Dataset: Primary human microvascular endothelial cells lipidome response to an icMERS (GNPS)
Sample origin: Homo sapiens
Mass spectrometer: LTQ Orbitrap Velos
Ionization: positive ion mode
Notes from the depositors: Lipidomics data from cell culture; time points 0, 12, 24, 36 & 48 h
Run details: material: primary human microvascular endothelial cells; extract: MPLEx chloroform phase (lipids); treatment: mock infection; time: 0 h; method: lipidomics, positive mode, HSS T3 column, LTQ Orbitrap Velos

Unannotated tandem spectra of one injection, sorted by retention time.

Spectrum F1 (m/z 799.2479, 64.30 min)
mz 184.0618 intens 472
mz 185.0234 intens 42
mz 378.3028 intens 101
mz 393.3621 intens 37
mz 404.2840 intens 79
mz 406.3657 intens 73
mz 421.3699 intens 58
mz 460.4343 intens 54
mz 472.4230 intens 59
mz 499.4345 intens 40
mz 516.4712 intens 65
mz 613.5148 intens 38
mz 615.7233 intens 163
mz 616.6708 intens 80
mz 626.6580 intens 85
mz 635.7974 intens 50
mz 643.8038 intens 53
mz 657.6691 intens 844
mz 658.6590 intens 428
mz 711.6481 intens 42
mz 739.6086 intens 999
mz 740.6717 intens 354
mz 741.8090 intens 75
mz 755.7053 intens 46
mz 762.8356 intens 42
mz 763.8401 intens 70
mz 780.7473 intens 190
mz 781.7367 intens 435

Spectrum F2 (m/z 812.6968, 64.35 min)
mz 95.0854 intens 35
mz 97.1011 intens 29
mz 109.1011 intens 33
mz 123.1168 intens 18
mz 125.0002 intens 20
mz 184.0736 intens 999
mz 185.0776 intens 31
mz 207.9985 intens 246
mz 227.1283 intens 55
mz 264.2688 intens 135
mz 313.2749 intens 22
mz 314.2775 intens 23
mz 337.2740 intens 26
mz 338.2777 intens 42
mz 339.2858 intens 24
mz 392.2924 intens 43
mz 393.2967 intens 53
mz 394.3019 intens 30
mz 419.3523 intens 167
mz 420.3555 intens 334
mz 421.3588 intens 247
mz 511.3995 intens 69
mz 605.5505 intens 64
mz 607.5654 intens 41
mz 627.5334 intens 54
mz 632.6346 intens 22
mz 671.6334 intens 225
mz 777.6589 intens 22

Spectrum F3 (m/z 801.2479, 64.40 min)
mz 184.1056 intens 999
mz 379.3846 intens 23
mz 409.3099 intens 25
mz 426.4885 intens 24
mz 475.4580 intens 33
mz 517.5702 intens 31
mz 527.3544 intens 28
mz 547.5466 intens 37
mz 548.4622 intens 46
mz 549.5329 intens 50
mz 616.6696 intens 77
mz 617.7568 intens 25
mz 618.9374 intens 22
mz 645.7633 intens 149
mz 646.8224 intens 80
mz 659.7297 intens 446
mz 660.7158 intens 235
mz 699.7330 intens 30
mz 740.7554 intens 40
mz 741.7302 intens 134
mz 742.8480 intens 52
mz 743.7977 intens 39
mz 757.7656 intens 30
mz 766.1030 intens 33
mz 771.4080 intens 25
mz 774.8911 intens 40
mz 782.8806 intens 319
mz 783.9121 intens 445

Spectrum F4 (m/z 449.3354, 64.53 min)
mz 109.1297 intens 48
mz 111.0652 intens 56
mz 119.1103 intens 33
mz 125.1548 intens 46
mz 142.1569 intens 615
mz 149.1337 intens 76
mz 150.0438 intens 58
mz 151.0281 intens 98
mz 153.1763 intens 57
mz 165.1608 intens 36
mz 197.1702 intens 31
mz 263.2727 intens 289
mz 281.3119 intens 79
mz 289.1940 intens 307
mz 290.1811 intens 667
mz 291.1954 intens 999
mz 307.3249 intens 44
mz 308.2256 intens 397
mz 309.1568 intens 339
mz 323.3777 intens 47
mz 389.7102 intens 38
mz 391.3694 intens 97
mz 405.7879 intens 30
mz 419.3919 intens 51
mz 431.4979 intens 578
mz 432.3502 intens 177
mz 440.0671 intens 51
mz 440.9323 intens 46

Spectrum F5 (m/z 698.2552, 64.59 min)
mz 147.0658 intens 97
mz 149.0451 intens 508
mz 167.0556 intens 79
mz 207.0327 intens 154
mz 209.0121 intens 48
mz 221.0849 intens 999
mz 225.0433 intens 694
mz 227.0225 intens 22
mz 239.0953 intens 389
mz 281.0514 intens 379
mz 285.0101 intens 17
mz 295.1034 intens 350
mz 299.0621 intens 344
mz 313.1147 intens 38
mz 341.0181 intens 25
mz 355.0707 intens 107
mz 359.0292 intens 19
mz 369.1225 intens 151
mz 415.0388 intens 11

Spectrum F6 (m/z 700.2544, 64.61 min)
mz 147.0658 intens 109
mz 149.0451 intens 635
mz 150.0439 intens 72
mz 151.0418 intens 94
mz 167.0556 intens 104
mz 207.0327 intens 157
mz 221.0848 intens 999
mz 222.0852 intens 266
mz 223.0813 intens 269
mz 225.0434 intens 682
mz 226.0433 intens 200
mz 227.0395 intens 215
mz 239.0952 intens 368
mz 240.0965 intens 100
mz 241.0920 intens 108
mz 281.0515 intens 293
mz 282.0518 intens 114
mz 283.0484 intens 191
mz 295.1034 intens 222
mz 296.1042 intens 99
mz 297.1011 intens 156
mz 299.0622 intens 261
mz 300.0629 intens 97
mz 301.0593 intens 149
mz 355.0708 intens 56
mz 357.0674 intens 64
mz 369.1230 intens 76
mz 371.1202 intens 86

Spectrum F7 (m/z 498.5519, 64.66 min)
mz 479.6654 intens 999
mz 480.6751 intens 81

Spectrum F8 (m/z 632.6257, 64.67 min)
mz 93.0699 intens 10
mz 95.0855 intens 36
mz 97.1011 intens 19
mz 107.0856 intens 11
mz 109.1012 intens 28
mz 111.1169 intens 12
mz 121.1014 intens 28
mz 123.1171 intens 14
mz 135.1171 intens 25
mz 149.1329 intens 13
mz 252.2694 intens 139
mz 253.2727 intens 130
mz 254.2760 intens 22
mz 264.2691 intens 999
mz 265.2723 intens 991
mz 266.2757 intens 191
mz 282.2797 intens 255
mz 283.2831 intens 255
mz 284.2857 intens 45
mz 601.6121 intens 11
mz 613.6121 intens 94
mz 614.6163 intens 49
mz 632.6313 intens 45

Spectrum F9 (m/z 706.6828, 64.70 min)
mz 184.0514 intens 884
mz 299.1082 intens 39
mz 407.4647 intens 225
mz 409.4177 intens 204
mz 435.4907 intens 56
mz 447.4593 intens 39
mz 454.3815 intens 50
mz 545.5388 intens 47
mz 565.5951 intens 123
mz 579.4129 intens 324
mz 580.4157 intens 999
mz 581.4714 intens 36
mz 601.6862 intens 332
mz 606.7206 intens 42
mz 618.8256 intens 39
mz 619.7882 intens 39
mz 630.6884 intens 859
mz 643.8029 intens 36
mz 646.5797 intens 94
mz 648.6473 intens 915
mz 650.6891 intens 172
mz 660.8536 intens 36
mz 670.8038 intens 86
mz 671.7190 intens 267
mz 687.7535 intens 77
mz 688.7476 intens 897
mz 689.7155 intens 765
mz 700.7361 intens 66

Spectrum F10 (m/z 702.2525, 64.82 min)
mz 221.0800 intens 255
mz 222.1399 intens 160
mz 223.1558 intens 191
mz 224.1665 intens 61
mz 227.0726 intens 54
mz 241.1053 intens 48
mz 283.1338 intens 48
mz 295.0790 intens 164
mz 296.1403 intens 126
mz 297.0667 intens 273
mz 298.0201 intens 104
mz 299.0725 intens 93
mz 339.3471 intens 57
mz 364.2325 intens 99
mz 369.1078 intens 106
mz 370.1163 intens 83
mz 371.1714 intens 304
mz 372.1073 intens 185
mz 373.1340 intens 212
mz 390.2957 intens 112
mz 445.2205 intens 68
mz 447.1631 intens 93
mz 594.6900 intens 44
mz 643.9951 intens 83
mz 644.7914 intens 50
mz 666.7632 intens 40
mz 683.7822 intens 449
mz 684.9813 intens 999

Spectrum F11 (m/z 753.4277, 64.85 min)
mz 263.2803 intens 12
mz 305.3674 intens 14
mz 340.0814 intens 229
mz 361.3896 intens 398
mz 364.2867 intens 10
mz 379.3868 intens 999
mz 380.1667 intens 12
mz 392.3995 intens 14
mz 393.4146 intens 13
mz 641.5258 intens 16
mz 697.5981 intens 124
mz 734.7823 intens 38
mz 736.3248 intens 344

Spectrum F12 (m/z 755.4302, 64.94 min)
mz 197.2315 intens 23
mz 208.1729 intens 10
mz 223.2400 intens 11
mz 235.2532 intens 35
mz 250.2006 intens 17
mz 305.3687 intens 12
mz 340.0385 intens 195
mz 340.9760 intens 159
mz 342.0687 intens 114
mz 360.6756 intens 19
mz 361.4417 intens 429
mz 379.3843 intens 762
mz 380.3916 intens 411
mz 381.4389 intens 918
mz 382.3140 intens 28
mz 399.3998 intens 23
mz 424.4963 intens 16
mz 698.6011 intens 18
mz 699.4387 intens 15
mz 735.2361 intens 11
mz 736.9639 intens 54
mz 738.2699 intens 999
mz 738.9976 intens 11
